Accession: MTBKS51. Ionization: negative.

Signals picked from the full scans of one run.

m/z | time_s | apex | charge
159.888 | 209 | 6.1e0 | -
118.994 | 209 | 5.1e0 | -
134.990 | 210 | 1.4e1 | -
100.932 | 210 | 8.4e0 | -
146.936 | 211 | 1.3e1 | -
387.785 | 211 | 5.1e0 | -
115.921 | 211 | 1.3e1 | -
174.878 | 211 | 8.1e0 | -
117.929 | 211 | 6.7e0 | -
162.985 | 212 | 9.1e0 | -
277.117 | 213 | 3.6e1 | -
247.061 | 213 | 3.1e1 | -
372.044 | 213 | 2.4e1 | -
218.866 | 213 | 5.1e0 | -
306.079 | 213 | 5.1e0 | -
784.133 | 215 | 1.9e1 | -
829.285 | 215 | 1.3e1 | -
609.148 | 216 | 2.7e1 | -
183.018 | 216 | 1.3e1 | -
173.872 | 216 | 1.1e1 | -
102.950 | 217 | 2.0e1 | -
456.098 | 217 | 1.3e1 | -
117.927 | 217 | 7.0e0 | -
117.932 | 218 | 9.1e0 | -
162.900 | 220 | 7.1e0 | -
134.987 | 220 | 9.1e0 | -
174.884 | 220 | 6.1e0 | -
581.184 | 221 | 2.0e1 | -
531.046 | 222 | 7.1e0 | -
206.978 | 223 | 1.6e1 | -
840.133 | 224 | 3.3e1 | -
793.111 | 224 | 2.0e1 | -
623.147 | 224 | 1.0e1 | -
784.146 | 225 | 2.0e1 | -
803.191 | 225 | 1.2e1 | -
224.058 | 225 | 1.1e1 | -
1135.308 | 225 | 9.1e0 | -
1137.299 | 225 | 3.0e0 | -
101.027 | 225 | 9.3e0 | -
567.212 | 225 | 4.1e0 | -
